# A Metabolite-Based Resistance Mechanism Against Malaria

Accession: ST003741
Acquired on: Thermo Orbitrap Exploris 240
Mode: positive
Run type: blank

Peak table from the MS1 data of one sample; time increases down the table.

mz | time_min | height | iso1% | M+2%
233.1855 | 16.53 | 1.7e4 | - | -
843.8894 | 16.55 | 6.6e4 | 33 | -
759.2507 | 16.55 | 4.5e4 | - | -
757.0500 | 16.55 | 2.3e4 | - | -
761.5513 | 16.55 | 2.0e4 | - | -
757.3009 | 16.56 | 5.8e4 | - | -
757.2004 | 16.56 | 5.4e4 | - | -
802.3131 | 16.56 | 4.2e4 | - | -
891.1171 | 16.56 | 3.9e4 | - | -
843.9453 | 16.56 | 3.2e4 | 123 | -
892.1746 | 16.56 | 2.9e4 | - | -
889.9969 | 16.56 | 2.0e4 | - | -
844.7194 | 16.58 | 6.4e4 | - | -
799.3690 | 16.58 | 5.3e4 | - | -
842.7210 | 16.58 | 4.2e4 | - | -
800.1025 | 16.58 | 3.3e4 | - | -
891.0571 | 16.58 | 3.1e4 | - | -
798.9462 | 16.58 | 2.4e4 | - | -
171.1376 | 16.58 | 2.1e4 | - | -
797.0000 | 16.59 | 8.4e4 | - | -
843.5549 | 16.59 | 5.9e4 | - | -
799.1583 | 16.59 | 4.9e4 | - | -
893.1178 | 16.59 | 3.0e4 | - | -
844.7743 | 16.59 | 3.0e4 | - | -
857.1669 | 16.59 | 2.7e4 | - | -
378.3571 | 16.59 | 1.6e4 | - | -
614.4824 | 16.59 | 1.4e4 | - | -
183.1488 | 16.59 | 1.3e4 | - | -
796.9471 | 16.61 | 8.6e4 | - | -
185.9884 | 16.61 | 5.7e4 | - | -
857.2669 | 16.61 | 3.8e4 | - | -
802.2068 | 16.61 | 3.2e4 | - | -
799.9448 | 16.61 | 3.1e4 | - | -
894.0544 | 16.61 | 3.0e4 | - | -
893.4694 | 16.61 | 2.8e4 | - | -
158.9610 | 16.61 | 2.4e4 | - | -
801.8409 | 16.61 | 1.9e4 | - | -
173.1361 | 16.61 | 1.5e4 | - | -
442.3367 | 16.61 | 1.4e4 | - | -
757.1513 | 16.63 | 4.6e4 | - | -
128.1431 | 16.63 | 1.6e4 | - | -
195.9931 | 16.63 | 1.5e4 | - | -
890.4682 | 16.64 | 6.2e4 | - | -
142.9909 | 16.64 | 2.9e4 | - | -
801.1053 | 16.64 | 2.2e4 | - | -
798.2611 | 16.66 | 3.5e4 | - | -
841.7227 | 16.66 | 2.7e4 | - | -
796.7883 | 16.66 | 2.4e4 | - | -
757.5499 | 16.66 | 2.3e4 | - | -
723.0957 | 16.66 | 2.3e4 | - | -
759.1006 | 16.66 | 1.9e4 | - | -
846.4938 | 16.66 | 1.8e4 | - | -
850.4459 | 16.66 | 1.7e4 | - | -
84.9594 | 16.66 | 1.5e4 | - | -
759.8019 | 16.66 | 1.4e4 | - | -
844.3847 | 16.67 | 2.6e4 | - | -
250.1772 | 16.69 | 1.7e4 | - | -
209.1380 | 16.69 | 1.4e4 | - | -
799.2114 | 16.70 | 6.3e4 | - | -
893.2937 | 16.70 | 4.4e4 | - | -
800.4197 | 16.70 | 3.2e4 | - | -
796.2102 | 16.70 | 1.9e4 | - | -
244.1903 | 16.70 | 1.9e4 | - | -
296.2426 | 16.70 | 1.8e4 | - | -
326.9240 | 16.70 | 1.7e4 | - | -
138.0910 | 16.70 | 1.6e4 | - | -
779.6081 | 16.72 | 3.4e4 | - | -
842.4987 | 16.72 | 3.4e4 | - | -
844.9402 | 16.72 | 3.1e4 | - | -
802.3111 | 16.72 | 2.3e4 | - | -
371.3149 | 16.72 | 2.1e4 | - | -
801.4724 | 16.72 | 2.0e4 | - | -
848.2166 | 16.72 | 2.0e4 | - | -
807.6255 | 16.72 | 1.1e4 | - | -
843.7777 | 16.73 | 8.3e4 | - | -
841.1104 | 16.73 | 6.5e4 | - | -
181.9879 | 16.73 | 2.4e4 | - | -
760.2492 | 16.73 | 2.3e4 | - | -
293.1954 | 16.73 | 1.5e4 | - | -
847.5529 | 16.75 | 3.3e4 | - | -
757.4512 | 16.75 | 3.2e4 | - | -
842.7758 | 16.75 | 3.1e4 | - | -
799.5787 | 16.75 | 2.7e4 | - | -
840.2755 | 16.75 | 2.5e4 | - | -
800.3679 | 16.75 | 2.4e4 | - | -
842.0560 | 16.75 | 2.0e4 | - | -
128.0190 | 16.75 | 2.0e4 | - | -
845.9961 | 16.77 | 2.4e4 | - | -
802.3656 | 16.77 | 2.2e4 | - | -
187.9839 | 16.78 | 2.1e4 | - | -
843.3295 | 16.78 | 2.0e4 | - | -
139.0497 | 16.78 | 1.9e4 | - | -
797.2643 | 16.80 | 7.2e4 | 21 | -
153.0325 | 16.80 | 5.9e4 | - | -
843.7222 | 16.80 | 5.7e4 | - | -
779.5177 | 16.80 | 5.1e4 | - | -
759.6517 | 16.80 | 3.6e4 | - | -
723.1432 | 16.80 | 2.6e4 | - | -
155.0298 | 16.80 | 2.5e4 | - | -
802.2582 | 16.80 | 2.5e4 | - | -
799.3695 | 16.81 | 7.7e4 | - | -
169.0455 | 16.81 | 5.3e4 | - | -
152.0357 | 16.81 | 4.9e4 | - | -
893.3526 | 16.81 | 3.9e4 | - | -
723.2873 | 16.81 | 2.6e4 | - | -
891.1761 | 16.81 | 2.5e4 | - | -
272.1851 | 16.81 | 1.6e4 | - | -
152.0382 | 16.83 | 2.5e4 | - | -
195.9931 | 16.83 | 1.6e4 | - | -
797.2114 | 16.84 | 6.7e4 | - | -
723.3344 | 16.84 | 3.4e4 | - | -
844.6069 | 16.84 | 3.3e4 | - | -
759.2002 | 16.84 | 3.2e4 | - | -
758.5002 | 16.84 | 2.1e4 | - | -
388.3164 | 16.84 | 1.6e4 | - | -
798.8422 | 16.84 | 1.4e4 | - | -
798.1575 | 16.86 | 3.3e4 | - | -
798.5787 | 16.86 | 2.2e4 | - | -
758.6996 | 16.86 | 2.0e4 | - | -
799.9987 | 16.86 | 1.8e4 | - | -
139.0496 | 16.86 | 1.6e4 | - | -
890.8226 | 16.87 | 8.6e4 | - | -
299.9630 | 16.87 | 3.7e4 | - | -
842.9436 | 16.87 | 2.9e4 | 138 | -
400.3050 | 16.87 | 1.6e4 | - | -
88.1118 | 16.87 | 1.5e4 | - | -
799.4219 | 16.89 | 7.1e4 | - | -
796.8944 | 16.89 | 6.3e4 | - | -
759.6021 | 16.89 | 4.6e4 | - | -
843.8887 | 16.89 | 4.2e4 | - | -
798.8929 | 16.89 | 2.7e4 | - | -
842.7209 | 16.89 | 2.3e4 | - | -
146.0809 | 16.89 | 1.7e4 | - | -
845.8862 | 16.89 | 1.2e4 | - | -
797.0528 | 16.90 | 8.5e4 | - | -
799.5798 | 16.90 | 5.3e4 | - | -
759.4515 | 16.90 | 5.2e4 | - | -
110.0084 | 16.90 | 3.2e4 | - | -
723.2396 | 16.90 | 2.5e4 | - | -
798.2087 | 16.90 | 2.4e4 | - | -
840.3319 | 16.90 | 1.9e4 | - | -
368.2635 | 16.90 | 1.8e4 | - | -
267.1715 | 16.90 | 1.4e4 | - | -
239.9661 | 16.90 | 1.2e4 | - | -
799.1046 | 16.92 | 4.2e4 | - | -
844.5516 | 16.92 | 3.6e4 | - | -
891.0583 | 16.92 | 3.5e4 | - | -
145.9540 | 16.92 | 2.2e4 | - | -
843.3890 | 16.92 | 2.0e4 | - | -
324.8824 | 16.92 | 1.4e4 | - | -
299.1822 | 16.92 | 1.4e4 | - | -
843.9999 | 16.94 | 3.4e4 | 97 | -
800.2607 | 16.94 | 2.9e4 | - | -
842.1641 | 16.94 | 2.2e4 | - | -
800.4195 | 16.94 | 2.2e4 | - | -
893.0580 | 16.95 | 4.2e4 | - | -
796.8406 | 16.95 | 4.2e4 | - | -
857.1662 | 16.95 | 2.9e4 | - | -
799.8407 | 16.95 | 2.2e4 | - | -
802.3641 | 16.95 | 2.0e4 | - | -
173.1362 | 16.95 | 1.9e4 | - | -
843.9456 | 16.97 | 2.2e4 | - | -
797.1586 | 17.00 | 9.0e4 | - | -
893.2343 | 17.00 | 5.5e4 | - | -
857.2671 | 17.00 | 4.5e4 | - | -
779.5162 | 17.00 | 3.8e4 | - | -
800.1545 | 17.00 | 3.1e4 | - | -
757.5007 | 17.00 | 2.5e4 | - | -
400.3048 | 17.01 | 1.2e4 | - | -
843.7219 | 17.03 | 7.4e4 | - | -
759.5510 | 17.03 | 5.2e4 | - | -
894.1129 | 17.03 | 3.9e4 | - | -
843.6107 | 17.03 | 3.7e4 | - | -
759.2007 | 17.03 | 3.2e4 | - | -
890.4103 | 17.03 | 2.4e4 | - | -
798.3663 | 17.03 | 2.1e4 | - | -
388.3163 | 17.03 | 1.8e4 | - | -
301.2045 | 17.03 | 1.6e4 | - | -
857.6685 | 17.04 | 3.2e4 | - | -
723.3823 | 17.04 | 3.2e4 | - | -
796.9472 | 17.06 | 6.8e4 | - | -
845.7748 | 17.06 | 3.0e4 | - | -
841.6662 | 17.06 | 2.7e4 | - | -
847.4940 | 17.07 | 2.3e4 | - | -
220.9341 | 17.07 | 1.7e4 | - | -
841.4998 | 17.09 | 6.8e4 | - | -
757.3505 | 17.09 | 6.3e4 | - | -
857.4679 | 17.09 | 3.6e4 | - | -
841.4444 | 17.10 | 8.2e4 | - | -
797.3168 | 17.10 | 6.5e4 | - | -
759.3511 | 17.10 | 6.2e4 | - | -
168.1227 | 17.10 | 4.1e4 | - | -
843.9992 | 17.10 | 3.1e4 | - | -
798.5254 | 17.10 | 2.1e4 | - | -
797.4744 | 17.10 | 2.0e4 | - | -
800.3141 | 17.10 | 1.8e4 | - | -
302.1956 | 17.10 | 1.6e4 | - | -
139.0497 | 17.10 | 1.5e4 | - | -
306.3060 | 17.10 | 1.5e4 | - | -
119.0893 | 17.12 | 2.5e4 | - | -
723.4313 | 17.12 | 2.4e4 | - | -
779.6987 | 17.12 | 2.2e4 | - | -
800.1026 | 17.12 | 2.0e4 | - | -
146.0808 | 17.12 | 1.8e4 | - | -
799.2105 | 17.13 | 7.2e4 | - | -
759.5011 | 17.13 | 6.5e4 | - | -
799.9442 | 17.13 | 3.2e4 | - | -
799.8922 | 17.13 | 1.4e4 | - | -
796.9999 | 17.15 | 6.1e4 | - | -
802.2608 | 17.15 | 3.4e4 | - | -
843.9441 | 17.15 | 3.1e4 | - | -
846.7729 | 17.15 | 3.1e4 | - | -
89.0595 | 17.15 | 2.2e4 | - | -
74.0974 | 17.16 | 5.3e4 | - | -
857.3678 | 17.16 | 3.9e4 | - | -
842.4987 | 17.16 | 2.5e4 | - | -
797.8418 | 17.16 | 1.9e4 | - | -
242.2838 | 17.16 | 1.4e4 | - | -
187.9808 | 17.16 | 1.2e4 | - | -
799.1585 | 17.18 | 6.9e4 | - | -
797.9492 | 17.18 | 2.7e4 | - | -
757.4000 | 17.18 | 2.3e4 | - | -
151.9493 | 17.18 | 1.7e4 | - | -
293.1952 | 17.18 | 1.3e4 | - | -
797.4224 | 17.20 | 4.0e4 | - | -
893.2935 | 17.20 | 4.0e4 | - | -
149.9525 | 17.20 | 3.1e4 | - | -
844.5509 | 17.20 | 2.8e4 | 78 | -
142.1587 | 17.20 | 2.7e4 | - | -
757.3002 | 17.23 | 9.5e4 | - | -
841.6666 | 17.23 | 3.6e4 | - | -
894.0536 | 17.23 | 2.6e4 | - | -
845.4946 | 17.23 | 2.1e4 | - | -
190.9790 | 17.24 | 9.4e4 | - | -
199.9876 | 17.24 | 1.9e4 | - | -
707.4894 | 17.24 | 1.7e4 | - | -
145.1696 | 17.24 | 1.4e4 | - | -
757.4514 | 17.26 | 2.1e4 | - | -
145.0969 | 17.26 | 1.5e4 | - | -
158.1172 | 17.26 | 1.4e4 | - | -
799.4742 | 17.27 | 5.9e4 | - | -
192.9758 | 17.27 | 5.6e4 | - | -
841.6111 | 17.27 | 4.7e4 | - | -
757.0997 | 17.27 | 2.4e4 | - | -
341.2427 | 17.27 | 1.5e4 | - | -
796.9995 | 17.29 | 6.2e4 | - | -
799.6322 | 17.29 | 3.3e4 | - | -
779.4263 | 17.29 | 2.3e4 | - | -
799.0523 | 17.29 | 2.1e4 | - | -
799.9952 | 17.29 | 2.1e4 | - | -
894.4681 | 17.29 | 1.8e4 | - | -
238.9068 | 17.29 | 1.4e4 | - | -
890.9415 | 17.30 | 7.6e4 | - | -
841.0539 | 17.30 | 6.1e4 | - | -
843.6660 | 17.30 | 4.2e4 | - | -
194.9746 | 17.30 | 4.0e4 | - | -
893.0568 | 17.30 | 2.7e4 | - | -
193.1430 | 17.30 | 2.3e4 | - | -
189.0519 | 17.30 | 2.0e4 | - | -
195.9930 | 17.30 | 1.6e4 | - | -
759.7013 | 17.30 | 1.3e4 | - | -
799.2639 | 17.32 | 5.5e4 | - | -
759.1999 | 17.32 | 3.7e4 | - | -
843.4426 | 17.32 | 2.5e4 | - | -
299.1822 | 17.32 | 1.7e4 | - | -
152.0703 | 17.32 | 1.5e4 | - | -
842.3883 | 17.32 | 1.2e4 | - | -
843.4972 | 17.33 | 3.7e4 | 78 | -
843.7216 | 17.33 | 3.0e4 | - | -
723.3347 | 17.33 | 2.2e4 | - | -
800.8393 | 17.33 | 2.0e4 | - | -
799.5267 | 17.35 | 3.2e4 | - | -
797.3687 | 17.35 | 3.2e4 | - | -
857.4675 | 17.35 | 2.4e4 | - | -
193.9733 | 17.35 | 1.8e4 | - | -
759.3500 | 17.35 | 1.8e4 | - | -
62.0599 | 17.35 | 1.3e4 | - | -
233.0781 | 17.35 | 1.2e4 | - | -
126.0547 | 17.37 | 1.7e4 | - | -
802.2589 | 17.38 | 2.1e4 | - | -
800.3660 | 17.38 | 1.2e4 | - | -
250.1772 | 17.40 | 1.3e4 | - | -
177.1382 | 17.43 | 1.5e4 | - | -
84.9594 | 17.43 | 1.2e4 | - | -
779.7902 | 17.44 | 2.1e4 | - | -
128.1431 | 17.44 | 1.5e4 | - | -
238.9069 | 17.44 | 1.5e4 | - | -
74.1046 | 17.44 | 1.3e4 | - | -
375.3045 | 17.44 | 1.2e4 | - | -
74.0950 | 17.46 | 7.7e4 | - | -
74.0942 | 17.46 | 3.9e4 | - | -
200.1641 | 17.46 | 1.1e4 | - | -
207.1587 | 17.46 | 1.1e4 | - | -
196.1539 | 17.47 | 3.8e4 | - | -
106.0860 | 17.47 | 1.1e4 | - | -
72.0442 | 17.47 | 9.9e3 | - | -
282.2786 | 17.49 | 1.3e4 | - | -
238.2009 | 17.50 | 2.5e4 | - | -
314.2685 | 17.50 | 1.5e4 | - | -
101.1152 | 17.50 | 1.2e4 | - | -
245.1136 | 17.50 | 1.1e4 | - | -
114.1275 | 17.52 | 1.2e4 | - | -
179.1175 | 17.52 | 1.2e4 | - | -
187.1437 | 17.52 | 1.1e4 | - | -
314.1805 | 17.52 | 9.9e3 | - | -
112.0503 | 17.52 | 9.4e3 | - | -
96.0805 | 17.53 | 1.4e4 | - | -
833.2393 | 17.53 | 1.4e4 | - | -
152.0703 | 17.53 | 1.3e4 | - | -
312.2293 | 17.53 | 1.1e4 | - | -
231.1699 | 17.53 | 1.0e4 | - | -
273.2532 | 17.55 | 6.5e4 | - | -
360.8742 | 17.55 | 1.3e4 | - | -
890.8193 | 17.55 | 1.1e4 | - | -
186.1121 | 17.55 | 1.0e4 | - | -
416.3726 | 17.57 | 4.3e4 | - | -
286.2372 | 17.57 | 1.3e4 | - | -
254.1957 | 17.57 | 1.1e4 | - | -
163.1226 | 17.57 | 1.0e4 | - | -
186.1485 | 17.57 | 9.7e3 | - | -
292.8869 | 17.57 | 9.6e3 | - | -
252.1882 | 17.60 | 1.2e4 | - | -
324.8824 | 17.60 | 1.1e4 | - | -
183.1124 | 17.60 | 9.7e3 | - | -
140.1260 | 17.61 | 1.8e4 | - | -
101.1071 | 17.61 | 1.5e4 | - | -
177.1131 | 17.61 | 1.1e4 | - | -
173.1069 | 17.61 | 1.0e4 | - | -
74.1046 | 17.63 | 1.4e4 | - | -
144.0653 | 17.63 | 1.1e4 | - | -
308.2789 | 17.63 | 1.0e4 | - | -
322.1854 | 17.63 | 9.6e3 | - | -
394.3416 | 17.64 | 1.4e4 | - | -
182.9847 | 17.66 | 4.5e4 | - | -
185.1281 | 17.66 | 9.8e3 | - | -
173.2009 | 17.66 | 9.4e3 | - | -
143.1540 | 17.67 | 9.4e4 | - | -
159.1489 | 17.67 | 6.0e4 | - | -
156.1492 | 17.67 | 5.3e4 | - | -
98.0962 | 17.67 | 2.8e4 | - | -
186.1961 | 17.67 | 1.7e4 | - | -
212.2117 | 17.67 | 1.7e4 | - | -
274.2565 | 17.67 | 1.3e4 | - | -
342.2997 | 17.67 | 1.2e4 | - | -
282.1906 | 17.67 | 1.2e4 | - | -
224.1852 | 17.67 | 1.1e4 | - | -
376.2687 | 17.67 | 1.1e4 | - | -
274.2008 | 17.67 | 1.0e4 | - | -
141.9582 | 17.67 | 9.6e3 | - | -
186.1484 | 17.67 | 9.6e3 | - | -
157.1332 | 17.69 | 9.2e4 | - | -
227.1274 | 17.69 | 1.2e4 | - | -
494.8108 | 17.69 | 1.2e4 | - | -
190.9569 | 17.69 | 9.9e3 | - | -
832.2385 | 17.70 | 1.7e4 | - | -
169.1332 | 17.70 | 1.4e4 | - | -
195.1851 | 17.70 | 1.1e4 | - | -
132.0652 | 17.72 | 1.1e4 | - | -
332.3434 | 17.72 | 1.1e4 | - | -
524.3600 | 17.72 | 9.9e3 | - | -
198.1597 | 17.72 | 9.2e3 | - | -
183.1488 | 17.74 | 1.7e4 | - | -
834.2375 | 17.74 | 1.1e4 | - | -
256.2266 | 17.74 | 9.9e3 | - | -
258.2059 | 17.74 | 9.6e3 | - | -
75.0933 | 17.75 | 5.1e4 | - | -
87.0914 | 17.75 | 4.9e4 | - | -
89.1071 | 17.75 | 4.4e4 | - | -
141.1384 | 17.75 | 3.2e4 | - | -
158.1648 | 17.75 | 3.0e4 | - | -
736.5413 | 17.75 | 2.9e4 | - | -
285.2096 | 17.75 | 2.6e4 | - | -
185.1838 | 17.75 | 2.6e4 | - | -
145.1697 | 17.75 | 2.5e4 | - | -
168.1573 | 17.75 | 2.1e4 | - | -
323.8846 | 17.75 | 1.5e4 | - | -
480.4251 | 17.75 | 1.5e4 | - | -
403.3521 | 17.75 | 1.4e4 | - | -
268.2114 | 17.75 | 1.4e4 | - | -
322.2218 | 17.75 | 1.0e4 | - | -
480.3521 | 17.75 | 1.0e4 | - | -
310.2299 | 17.77 | 1.0e4 | - | -
300.2528 | 17.78 | 1.0e4 | - | -
177.9512 | 17.78 | 9.7e3 | - | -
417.3760 | 17.80 | 1.5e4 | - | -
294.1905 | 17.80 | 1.1e4 | - | -
152.0703 | 17.80 | 9.6e3 | - | -
388.3413 | 17.81 | 9.8e3 | - | -
178.0351 | 17.84 | 1.1e4 | - | -
217.1906 | 17.86 | 4.9e4 | - | -
497.4232 | 17.87 | 1.1e4 | - | -
245.1135 | 17.87 | 1.0e4 | - | -
74.0949 | 17.90 | 5.9e4 | - | -
308.2061 | 17.94 | 1.1e4 | - | -
198.1597 | 17.95 | 9.9e3 | - | -
131.0812 | 18.04 | 2.5e4 | - | -
87.0550 | 18.04 | 1.1e4 | - | -
215.9828 | 18.04 | 9.1e3 | - | -
172.1151 | 18.11 | 9.3e3 | - | -
210.1122 | 18.14 | 1.7e4 | - | -
